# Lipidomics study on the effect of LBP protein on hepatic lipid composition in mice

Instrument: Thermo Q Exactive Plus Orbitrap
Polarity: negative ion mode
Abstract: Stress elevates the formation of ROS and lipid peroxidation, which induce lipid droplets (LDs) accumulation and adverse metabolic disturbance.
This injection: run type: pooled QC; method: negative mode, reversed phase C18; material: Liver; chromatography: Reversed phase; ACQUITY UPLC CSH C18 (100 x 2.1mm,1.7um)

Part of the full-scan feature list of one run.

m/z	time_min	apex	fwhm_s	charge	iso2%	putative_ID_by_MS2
728.5194	10.16	3.5e6	7	1	11	PE 35:2, C40H76NO8P [M-H]-
1614.1585	10.19	5.7e6	5	1	43
1550.1069	10.19	2.0e6	5	1	62
854.5864	10.21	2.8e8	7	1	16	PC 38:4, C46H84NO8P [M+HCOO]-
1664.1748	10.21	3.5e6	7	1	74
213.6466	10.21	3.3e6	7	2	-
213.8974	10.21	1.8e6	7	-	-
213.6531	10.21	1.4e6	7	2	-
794.5624	10.21	1.1e6	8	1	-
790.5349	10.23	2.1e8	7	1	14
880.6020	10.23	8.6e6	7	1	16	PC 40:5, C48H86NO8P [M+HCOO]-
816.5501	10.23	5.0e6	7	1	16	PE 42:7, C47H80NO8P [M-H]-
1600.1215	10.23	4.2e6	7	1	50
1582.0769	10.23	1.2e6	6	1	41
922.5739	10.28	3.3e6	10	1	17	C48H86NNaO12P-
858.5218	10.28	1.7e6	10	1	24
788.5412	10.30	4.7e6	8	1	-
775.5454	10.30	2.5e6	7	1	14	PG 36:1, C42H81O10P [M-H]-
582.5068	10.33	6.5e7	7	1	9	C35H68NO5-
572.4784	10.33	6.9e6	5	1	30
664.4136	10.33	3.4e6	5	-	-
599.4974	10.33	1.8e6	5	-	-
536.5009	10.33	1.3e6	7	-	-
736.5252	10.33	1.2e6	7	1	-
838.5555	10.33	1.2e6	10	1	-
650.4947	10.33	1.1e6	5	1	-
766.5348	10.37	1.2e7	7	1	14
748.5239	10.37	2.9e6	8	1	-	C43H76NO7P [M-H]-
899.5775	10.37	2.7e6	12	-	-
690.5049	10.39	1.6e6	7	1	-	PE 32:0, C37H74NO8P [M-H]-
830.5864	10.42	3.8e8	8	1	14	PC 36:2, C44H84NO8P [M+HCOO]-
1616.1741	10.42	9.8e6	5	1	52
207.6465	10.42	4.4e6	8	2	-
207.8973	10.42	2.2e6	8	-	-
207.6528	10.42	1.9e6	8	2	-
770.5646	10.42	1.5e6	8	1	14
858.6098	10.42	1.4e6	11	1	-
898.5743	10.44	5.2e6	12	-	-	C46H86NNaO12P-
802.5574	10.44	2.8e6	5	1	-
826.5578	10.44	1.9e6	5	-	-
